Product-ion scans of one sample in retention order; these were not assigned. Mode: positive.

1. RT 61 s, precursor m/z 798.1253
LARGE [above 40% of base peak]: 160.0756
MEDIUM [10-40%]: 622.0324; 177.1016; 161.0792

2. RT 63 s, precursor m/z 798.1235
LARGE [above 40% of base peak]: 160.0748
MEDIUM [10-40%]: 622.0269; 177.0982; 161.0790

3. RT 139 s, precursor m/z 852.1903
LARGE [above 40% of base peak]: 231.1685
MEDIUM [10-40%]: 622.0316; 232.1751; 229.1505; 204.0891
SMALL [below 10%]: 518.2322; 444.0723; 432.1726; 375.0625; 368.1587; 322.1733; 233.1458; 230.1560; 185.1662; 168.0601; 138.0551; 138.0356; 117.0777; 116.0708; 86.0985

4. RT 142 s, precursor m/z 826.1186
LARGE [above 40% of base peak]: 622.0298; 188.0719
MEDIUM [10-40%]: 623.0433; 205.0938
SMALL [below 10%]: 621.9258; 204.0835; 189.0745; 187.0826

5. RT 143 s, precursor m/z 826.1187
LARGE [above 40% of base peak]: 622.0283; 188.0714
MEDIUM [10-40%]: 623.0320; 205.0958
SMALL [below 10%]: 621.9604; 189.0735; 168.0666; 147.0664

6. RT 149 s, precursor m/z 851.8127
LARGE [above 40% of base peak]: 366.1411; 274.0896; 229.1542; 204.0843
MEDIUM [10-40%]: 367.1414; 292.0969; 275.0915; 231.1701; 205.0912; 186.0757; 168.0634
SMALL [below 10%]: 657.2360; 294.1018; 293.1021; 276.0983; 256.0794; 230.1592; 215.0700; 214.0760; 197.0385; 196.0569; 168.0251

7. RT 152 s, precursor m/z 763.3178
LARGE [above 40% of base peak]: 704.3444; 204.0868
MEDIUM [10-40%]: 705.3473; 501.2750; 366.1414; 274.1420; 186.0736; 173.0915; 168.0661; 164.0618; 163.0602; 138.0540
SMALL [below 10%]: 706.3600; 532.2602; 528.1891; 331.2101; 329.1662; 325.1078; 295.1039; 204.0504; 145.0432; 126.0565

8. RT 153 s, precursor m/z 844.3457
LARGE [above 40% of base peak]: 704.3447; 204.0850; 163.0617
MEDIUM [10-40%]: 705.3410; 528.1855; 431.2108; 366.1362; 329.1884; 325.1053; 295.0993; 274.1383; 205.0889; 186.0800; 173.0938; 168.0618; 126.0539
SMALL [below 10%]: 706.3395; 532.2596; 454.2222; 336.1253; 229.1549; 145.0480

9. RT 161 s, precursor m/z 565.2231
LARGE [above 40% of base peak]: 134.0969
MEDIUM [10-40%]: 385.1573; 197.1293; 135.0985
SMALL [below 10%]: 388.1703; 345.1396; 315.1173; 296.0432; 273.0555; 262.1286; 241.1172; 229.0689; 223.1026; 213.1284; 208.0633; 196.0731; 180.0388; 171.0112; 168.0898; 145.0921; 134.0706; 128.0876

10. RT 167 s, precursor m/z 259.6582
LARGE [above 40% of base peak]: 188.0686; 170.0579; 120.0816
MEDIUM [10-40%]: 185.0983; 175.1190; 171.0622; 145.0787; 142.0669; 121.0845
SMALL [below 10%]: 241.1467; 195.1171; 182.0856; 168.9883; 167.0976; 161.0837; 158.1010; 150.0511; 129.1035; 127.0879; 118.0633; 115.0845; 103.0521

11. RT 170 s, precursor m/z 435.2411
LARGE [above 40% of base peak]: 230.0412
MEDIUM [10-40%]: 244.1652; 231.1007; 231.0441; 203.1036
SMALL [below 10%]: 396.2303; 358.2073; 356.1586; 325.1828; 211.1407; 208.0595; 204.1043; 191.1183; 187.1086; 185.0902; 183.1480; 181.0995; 169.0972; 168.0638; 162.0508; 155.0806; 101.0747

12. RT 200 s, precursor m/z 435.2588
LARGE [above 40% of base peak]: 227.1023; 185.1642
MEDIUM [10-40%]: 431.2637; 340.1870; 329.1836; 319.1809; 318.1800; 301.1492; 213.1611; 204.1349; 199.1065; 129.1011; 86.0955
SMALL [below 10%]: 432.2604; 414.2285; 284.1261; 228.1057; 225.1229; 203.1233; 186.1692; 183.1128; 147.1131

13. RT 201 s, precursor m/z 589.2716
LARGE [above 40% of base peak]: 185.1288; 157.1329
MEDIUM [10-40%]: 587.1380; 569.1300; 284.1955; 272.1215; 186.1330; 86.0950
SMALL [below 10%]: 589.2664; 310.1722; 245.1364; 231.1584; 227.1258; 213.1611; 213.1292; 185.1646; 158.1347; 116.0732

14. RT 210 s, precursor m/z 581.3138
LARGE [above 40% of base peak]: 215.1383
MEDIUM [10-40%]: 564.2889; 563.2851; 415.2190; 397.2071; 379.1960; 326.1701; 308.1611; 243.1337; 216.1432; 197.1285; 173.0908
SMALL [below 10%]: 565.2892; 510.2980; 398.2103; 344.1842; 286.1769; 286.1402; 268.1295; 225.1228; 147.1131; 145.0982

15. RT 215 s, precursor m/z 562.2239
LARGE [above 40% of base peak]: 177.0553
MEDIUM [10-40%]: 265.1549; 213.1232; 178.0568; 172.0373; 162.0564; 145.0298; 121.0240
SMALL [below 10%]: 325.0668; 286.1750; 248.1286; 246.1329; 229.1264; 224.1430; 208.0650; 173.0822; 167.0814; 163.0582; 146.0607; 138.0648; 136.0762; 120.0831

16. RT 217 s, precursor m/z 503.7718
LARGE [above 40% of base peak]: 190.0499; 162.0555; 136.0767
MEDIUM [10-40%]: 273.1424; 245.1477; 212.1020; 209.0619; 208.0612; 163.0595; 129.1016
SMALL [below 10%]: 359.1698; 334.0914; 294.1798; 261.1220; 229.1564; 191.0536; 185.1224; 175.1187; 171.1092; 159.0894; 156.0849; 86.0971

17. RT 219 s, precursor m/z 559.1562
LARGE [above 40% of base peak]: 162.0553
MEDIUM [10-40%]: 208.0596; 190.0502
SMALL [below 10%]: 191.0578; 177.0555; 163.0565; 160.0755; 146.0584; 109.0293

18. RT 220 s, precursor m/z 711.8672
LARGE [above 40% of base peak]: 229.1527
MEDIUM [10-40%]: 334.0941; 230.1548; 208.0621; 207.0641; 190.0459; 185.1633
SMALL [below 10%]: 632.1294; 457.2214; 411.1872; 409.2128; 352.0944; 337.1014; 335.1029; 263.1471; 215.1336; 213.1617; 213.1194; 187.1059; 178.0557; 175.1095; 129.1013

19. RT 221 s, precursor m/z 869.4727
LARGE [above 40% of base peak]: 684.3747; 683.3703; 666.3495; 570.2924; 553.2598
MEDIUM [10-40%]: 869.4753; 667.3398; 655.3809; 571.2935; 554.2568; 542.2962; 525.2675; 457.2015; 442.2353; 440.1801; 329.1433; 300.1953; 228.1337; 208.0608; 187.1105; 177.0533; 136.0748

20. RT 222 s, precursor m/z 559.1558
LARGE [above 40% of base peak]: 162.0543
MEDIUM [10-40%]: 208.0597; 190.0506; 163.0576
SMALL [below 10%]: 136.0766

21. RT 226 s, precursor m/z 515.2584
LARGE [above 40% of base peak]: 251.1207
MEDIUM [10-40%]: 447.2592; 446.2562; 428.2474; 285.1489; 285.1214; 279.1137; 252.1262; 213.1190; 211.1422; 206.0972; 203.1215; 201.1250; 177.0534; 171.1184; 159.0901; 147.1142; 136.0766; 129.1012; 120.0816; 116.0716; 104.0533

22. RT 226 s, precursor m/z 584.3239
LARGE [above 40% of base peak]: 177.0553
MEDIUM [10-40%]: 441.1919; 411.1860; 265.1536; 235.1436; 211.1410; 183.1479; 178.0590; 147.0427; 145.0249
SMALL [below 10%]: 581.3604; 568.3167; 473.2477; 455.2473; 441.1637; 354.1991; 258.1171; 182.0827; 129.1027; 120.0780; 116.0685; 101.0753

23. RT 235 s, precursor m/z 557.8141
LARGE [above 40% of base peak]: 217.1345
MEDIUM [10-40%]: 486.2943; 472.2471; 359.1869; 341.1726; 313.1774; 297.1463; 296.1700; 293.1897; 293.1519; 279.1394; 265.1546; 263.1374; 249.1263; 245.1353; 218.1369; 215.1394; 184.0719; 180.1038; 177.0524; 172.1137; 116.0709

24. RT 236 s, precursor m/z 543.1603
LARGE [above 40% of base peak]: 146.0599
MEDIUM [10-40%]: 192.0669; 190.0511; 177.0549; 174.0532; 162.0536
SMALL [below 10%]: 463.1870; 265.1480; 234.1155; 229.1557; 229.1192; 215.1445; 213.1586; 211.1512; 204.1032; 194.1180; 187.1445; 175.0585; 148.0627; 147.0611; 129.1043; 86.0969

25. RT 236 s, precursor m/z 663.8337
LARGE [above 40% of base peak]: 229.1533
MEDIUM [10-40%]: 263.1432; 231.1149; 230.1597; 213.1252; 203.1191; 177.0511; 158.0983
SMALL [below 10%]: 399.1824; 369.2326; 327.1674; 297.1520; 230.1355; 217.1402; 215.1467; 208.0642; 207.0678; 205.1291; 205.0826; 187.1464; 174.0524; 120.0831

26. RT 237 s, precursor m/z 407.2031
LARGE [above 40% of base peak]: 120.0803
MEDIUM [10-40%]: 352.2059; 207.1097; 155.0819; 143.0860; 129.1040; 121.0811; 104.0533; 103.0547
SMALL [below 10%]: 325.1995; 313.1160; 274.1536; 245.1278; 230.1200; 211.1227; 195.0925; 191.0889; 178.1030; 147.1157; 147.0479; 136.0724; 130.0708

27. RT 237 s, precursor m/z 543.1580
LARGE [above 40% of base peak]: 146.0596
MEDIUM [10-40%]: 192.0660; 177.0543; 174.0539; 162.0535
SMALL [below 10%]: 463.1842; 249.1285; 218.1482; 215.1370; 211.1445; 208.0602; 199.0434; 190.0513; 185.1628; 175.1192; 175.0539; 147.0618; 145.0455; 120.0797; 95.0477; 86.0965; 84.0428

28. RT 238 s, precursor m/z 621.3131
LARGE [above 40% of base peak]: 540.0066
MEDIUM [10-40%]: 558.0168; 477.9890; 475.9958; 455.9857; 415.9718; 413.9743; 393.9732; 331.1861; 263.1386; 218.1037
SMALL [below 10%]: 541.0127; 354.9377; 353.9534; 351.9604; 341.2139; 331.9516; 289.9439; 177.0529; 143.1178; 120.0793; 116.0714

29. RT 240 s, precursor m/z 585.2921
LARGE [above 40% of base peak]: 166.0502
MEDIUM [10-40%]: 295.1648; 138.0540; 120.0789
SMALL [below 10%]: 585.2928; 541.2629; 323.1679; 279.1300; 251.1431; 181.0948; 170.1163; 167.0541; 159.0915; 122.0606; 116.0716

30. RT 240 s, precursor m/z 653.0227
LARGE [above 40% of base peak]: 651.3558; 598.3246; 597.3253; 567.3162; 518.2823; 500.2718; 483.2649; 482.2636; 452.2527; 405.1981; 387.1891; 374.2413; 369.1807; 339.1709; 229.1544
MEDIUM [10-40%]: 633.3458; 568.3278; 536.2967; 359.1862; 341.1874; 311.1737; 282.1357

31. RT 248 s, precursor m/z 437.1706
LARGE [above 40% of base peak]: 378.0964
MEDIUM [10-40%]: 420.1448; 379.1013; 349.0737; 306.0513
SMALL [below 10%]: 421.1474; 378.0168; 366.0993; 346.0749; 324.0873; 321.0725; 318.0565; 316.0588; 306.0847; 301.1286; 288.0726; 261.1649; 233.1162; 199.0790; 133.1033; 120.0816

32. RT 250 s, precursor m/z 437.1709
LARGE [above 40% of base peak]: 378.0978
MEDIUM [10-40%]: 420.1488; 379.0986; 363.0695; 349.0769; 348.0820; 321.0693; 204.1037; 147.0431
SMALL [below 10%]: 378.0251; 346.0746; 334.0646; 307.0462; 213.1241; 195.0943; 177.0545; 167.0668; 161.0989; 152.0795; 148.0504; 120.0819; 117.0368

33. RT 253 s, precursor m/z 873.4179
LARGE [above 40% of base peak]: 643.2513; 572.2217; 501.1844
MEDIUM [10-40%]: 756.3455; 644.2614; 573.2252; 502.1844; 473.1914; 389.1112; 388.0985; 231.1708; 177.0548
SMALL [below 10%]: 503.1864; 483.1725; 480.2688; 455.1815; 373.2440; 273.0721; 256.1653; 231.0637; 190.0473; 178.0552

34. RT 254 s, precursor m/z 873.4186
LARGE [above 40% of base peak]: 643.2585; 572.2211; 501.1864
MEDIUM [10-40%]: 756.3426; 573.2227; 502.1842; 480.2723; 473.1906; 388.0948; 207.0645
SMALL [below 10%]: 756.2844; 644.2634; 501.1087; 498.2772; 481.2795; 373.2456; 337.2495; 302.2021; 273.0685; 231.1697; 231.0598; 185.1281

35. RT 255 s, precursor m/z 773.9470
LARGE [above 40% of base peak]: 481.2804; 480.2782
MEDIUM [10-40%]: 498.2868; 482.2801; 462.2655
SMALL [below 10%]: 516.3005; 499.2938; 463.2699; 126.0229

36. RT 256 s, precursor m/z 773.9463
LARGE [above 40% of base peak]: 480.2768
MEDIUM [10-40%]: 546.2918; 499.2863; 498.2906; 481.2794; 462.2681
SMALL [below 10%]: 547.2872; 518.2935; 516.3004; 483.2769; 482.2806; 463.2747; 337.2558; 229.1578; 207.0709; 126.0229

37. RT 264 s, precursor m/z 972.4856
LARGE [above 40% of base peak]: 756.3438; 643.2560; 572.2169
MEDIUM [10-40%]: 856.4298; 855.4097; 757.3436; 645.2688; 644.2687; 573.2176; 502.1848; 501.1867; 355.2292; 208.0646; 207.0654
SMALL [below 10%]: 758.3627; 574.2189; 512.2704; 388.1007; 334.0963; 316.0779; 299.0813; 213.1245

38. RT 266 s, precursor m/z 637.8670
LARGE [above 40% of base peak]: 326.2431; 227.1751; 199.1802
MEDIUM [10-40%]: 425.3127; 327.2503; 228.1791; 213.1570; 199.1462
SMALL [below 10%]: 635.2777; 560.3878; 536.2302; 377.1447; 362.2074; 349.1445; 293.2063; 263.1451; 235.1464; 213.1236; 209.0803; 200.1807; 185.1645; 162.0552

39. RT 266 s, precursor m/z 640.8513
LARGE [above 40% of base peak]: 326.2395; 227.1751; 199.1802
MEDIUM [10-40%]: 639.3284; 425.3126; 364.1487; 349.1407; 312.2270; 244.1657; 235.0942; 228.1780; 207.1167; 207.0620; 199.1422
SMALL [below 10%]: 589.3691; 560.3814; 362.1995; 327.2458; 316.1825; 200.1893; 175.1157; 171.1458

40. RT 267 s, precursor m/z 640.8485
LARGE [above 40% of base peak]: 227.1750; 199.1808
MEDIUM [10-40%]: 425.3199; 327.2435; 326.2431; 244.1581; 235.1131; 228.1799; 207.1131; 200.1854; 199.1443; 177.0528
SMALL [below 10%]: 560.3846; 489.3057; 475.2983; 427.3155; 426.3108; 397.3170; 279.1305; 236.1167; 229.1573; 171.1872

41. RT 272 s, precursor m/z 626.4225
LARGE [above 40% of base peak]: 623.0347
MEDIUM [10-40%]: 624.0328; 540.9990; 477.9954; 177.0542
SMALL [below 10%]: 626.4233; 555.2578; 542.0120; 484.2406; 480.0097; 478.9818; 416.9812; 394.9690; 298.2065; 291.9557; 259.1582; 230.0903; 207.0645; 185.1312; 162.0496; 156.0800; 147.0417

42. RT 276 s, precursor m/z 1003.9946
LARGE [above 40% of base peak]: 489.3090
MEDIUM [10-40%]: 1004.0020; 516.2914; 511.2936; 498.2903; 490.3106; 489.2175; 480.2917; 462.2549; 374.2392; 229.1535; 208.0635; 207.0669
SMALL [below 10%]: 1002.3943; 481.2894; 480.2523; 480.2260; 464.2607; 462.2103; 261.1567; 230.1510; 201.1236

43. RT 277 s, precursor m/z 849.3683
LARGE [above 40% of base peak]: 439.1862; 177.0555
MEDIUM [10-40%]: 615.2407; 587.2339; 585.2201; 440.1901; 411.1884; 323.0935; 178.0570; 147.0417
SMALL [below 10%]: 616.2289; 586.2280; 557.2228; 437.1775; 352.1060; 324.0904; 244.1376; 219.1502; 213.1302; 208.0624; 207.0671; 162.0574

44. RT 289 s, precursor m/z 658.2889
LARGE [above 40% of base peak]: 191.1069; 151.0752
MEDIUM [10-40%]: 482.2521; 332.1916; 291.0925; 247.0962; 231.1366; 217.0830; 207.1704; 205.1189; 192.1086; 177.0891; 177.0579; 175.0768; 152.0747; 126.0228; 120.0848; 95.0846
SMALL [below 10%]: 327.0951; 217.1201; 195.0866; 189.1615

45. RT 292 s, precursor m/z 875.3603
LARGE [above 40% of base peak]: 291.1331; 177.0552
MEDIUM [10-40%]: 857.3484; 681.3113; 593.1869; 565.2048; 440.1863; 351.0875; 292.1313; 190.0574; 178.0595
SMALL [below 10%]: 858.3482; 703.3344; 595.2211; 417.1770; 265.1550; 244.1290; 181.0491; 163.0330; 162.0563; 159.0933; 151.0357

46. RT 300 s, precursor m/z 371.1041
LARGE [above 40% of base peak]: 228.0457
MEDIUM [10-40%]: 229.0499; 194.0572; 182.0595
SMALL [below 10%]: 261.1755; 246.1933; 239.1554; 230.0575; 227.1840; 203.0971; 201.1182; 194.0191; 184.0784; 175.0737; 169.1273; 166.0666; 142.0789; 139.0406; 135.1196; 133.1051; 120.0907; 116.0732

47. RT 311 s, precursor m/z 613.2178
LARGE [above 40% of base peak]: 177.0557; 145.0278
MEDIUM [10-40%]: 437.1721; 420.1411; 178.0631; 165.0892; 147.1172
SMALL [below 10%]: 610.3806; 471.2648; 467.3354; 360.2856; 259.1449; 246.1156; 235.2159; 217.1622; 191.0699; 146.0312; 145.0574; 143.1175; 129.1001; 105.0703; 98.0684

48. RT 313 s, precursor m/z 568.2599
LARGE [above 40% of base peak]: 429.2255
MEDIUM [10-40%]: 430.2333; 345.2035; 136.0720
SMALL [below 10%]: 565.3461; 488.2945; 390.2391; 358.1624; 299.1409; 282.2280; 269.1148; 243.1817; 228.0927; 227.1094; 227.0830; 217.1135; 205.1221; 166.0891; 163.0578; 141.0936; 137.1310; 133.0660

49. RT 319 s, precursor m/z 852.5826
LARGE [above 40% of base peak]: 379.2950; 361.2854
MEDIUM [10-40%]: 380.2988; 362.2846
SMALL [below 10%]: 497.2886; 496.2766; 365.3131; 359.2310; 116.0683

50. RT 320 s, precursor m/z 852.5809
LARGE [above 40% of base peak]: 379.2961; 361.2867
MEDIUM [10-40%]: 380.2979
SMALL [below 10%]: 734.3416; 692.3957; 497.2782; 496.2768; 381.3012; 365.3170; 363.2847; 362.2859; 344.2468; 329.0958; 295.1117; 293.2145; 246.1425; 229.1530; 215.1416; 204.0934; 177.0515

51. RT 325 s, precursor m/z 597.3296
LARGE [above 40% of base peak]: 238.0851; 210.0905
MEDIUM [10-40%]: 351.1673; 324.1828; 323.1745; 256.0959; 239.0893; 228.1121; 172.1175
SMALL [below 10%]: 558.3495; 352.1749; 295.1757; 270.1898; 257.0913; 257.0077; 225.1653; 212.1364; 204.1437; 176.0697; 167.0687; 145.0477; 116.0719

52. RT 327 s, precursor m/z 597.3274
LARGE [above 40% of base peak]: 238.0872; 210.0901
MEDIUM [10-40%]: 323.1718; 256.0934; 239.0865; 228.1032; 211.0938; 197.0819; 129.0958
SMALL [below 10%]: 351.1643; 324.1768; 295.1771; 285.1254; 266.1590; 259.1432; 239.1271; 238.1340; 212.1039; 175.1477; 169.0881; 116.0710; 110.0717

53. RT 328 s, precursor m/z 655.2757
LARGE [above 40% of base peak]: 655.2696
MEDIUM [10-40%]: 486.2858; 344.0736; 175.1188
SMALL [below 10%]: 532.2308; 461.2665; 425.3471; 340.1845; 321.2232; 243.2098; 230.1427; 227.1027; 217.1548; 213.1219; 188.1510; 181.1619; 177.0507; 165.0923; 159.1145; 147.1090; 136.0747; 116.0703

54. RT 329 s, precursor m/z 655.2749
LARGE [above 40% of base peak]: 655.2762
MEDIUM [10-40%]: 653.3518; 371.1733; 227.1043; 165.0918; 136.0726
SMALL [below 10%]: 479.2718; 439.3414; 271.2136; 245.1233; 230.1432; 218.1371; 192.1193; 174.0901; 164.0742; 162.0629; 161.1302; 151.0814; 142.1234; 120.0792; 100.0176; 91.0580

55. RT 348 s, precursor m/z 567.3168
LARGE [above 40% of base peak]: 226.0871; 198.0913
MEDIUM [10-40%]: 199.0959; 151.0749
SMALL [below 10%]: 339.1710; 311.1671; 227.0840; 205.1186; 191.1100; 175.0712; 170.0990; 141.0171; 116.0699

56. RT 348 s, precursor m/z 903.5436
LARGE [above 40% of base peak]: 590.2975; 589.2956
MEDIUM [10-40%]: 591.3007; 245.1324; 190.0529
SMALL [below 10%]: 901.4122; 813.4117; 733.0734; 672.8754; 593.3465; 589.2407; 585.2723; 574.3293; 436.2789; 403.2305; 397.2809; 357.2009; 344.2780; 310.1220; 211.1512; 177.0554; 87.1008

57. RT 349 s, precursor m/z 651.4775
LARGE [above 40% of base peak]: 337.2349
MEDIUM [10-40%]: 473.3246; 338.2381; 173.1338
SMALL [below 10%]: 439.3557; 439.3096; 339.2080; 276.0954; 227.1833; 190.0382; 165.0945; 159.1140; 121.1058

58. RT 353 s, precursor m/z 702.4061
LARGE [above 40% of base peak]: 333.1797
MEDIUM [10-40%]: 474.2478; 334.1872
SMALL [below 10%]: 587.3454; 475.2601; 446.2659; 287.1748; 243.1480; 229.1558; 185.1596; 116.0718; 86.0960

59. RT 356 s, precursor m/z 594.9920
LARGE [above 40% of base peak]: 337.2749
MEDIUM [10-40%]: 417.3391; 338.2820
SMALL [below 10%]: 593.3514; 518.7766; 399.3320; 382.3195; 379.2882; 350.2263; 321.1157; 309.1539; 291.2232; 273.2203; 237.1219; 223.1367; 215.1361; 199.0738; 187.1515; 177.0566; 152.0719; 145.1028; 141.0174

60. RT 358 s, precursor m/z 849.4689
LARGE [above 40% of base peak]: 437.1906
MEDIUM [10-40%]: 438.1995; 416.2191; 119.0861
SMALL [below 10%]: 577.3076; 480.2474; 415.2126; 361.2858; 287.1691; 281.1395; 135.0774; 120.0903

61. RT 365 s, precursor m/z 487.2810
LARGE [above 40% of base peak]: 431.2154; 104.1070
MEDIUM [10-40%]: 285.2422; 146.9823
SMALL [below 10%]: 432.2172

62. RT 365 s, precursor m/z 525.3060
LARGE [above 40% of base peak]: 184.0747
MEDIUM [10-40%]: 269.1653; 185.0752
SMALL [below 10%]: 447.1797; 441.2469; 416.9907; 385.2864; 382.2766; 291.1594; 270.1703; 225.1010; 217.0717; 203.1080; 195.0663; 184.0359; 177.0523; 171.1170; 146.0322; 116.0712; 110.0706; 104.1107; 86.0951

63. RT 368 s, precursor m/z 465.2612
LARGE [above 40% of base peak]: 184.0731
MEDIUM [10-40%]: 124.9982; 104.1069
SMALL [below 10%]: 86.0926

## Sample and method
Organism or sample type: Mus musculus
Mass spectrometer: maXis
Study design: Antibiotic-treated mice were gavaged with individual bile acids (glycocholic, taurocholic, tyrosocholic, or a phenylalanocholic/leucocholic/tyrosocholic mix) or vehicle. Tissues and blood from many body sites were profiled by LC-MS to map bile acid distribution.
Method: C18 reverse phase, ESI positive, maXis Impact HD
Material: colon
Health: healthy
Extract: methanol-water (7:3)
Treatment: gavage of Taurocholic acid
Background: antibiotic treated (ampicillin, vancomycin, neomycin, metronidazole)
Dataset: Antibiotic Mice All Tissue
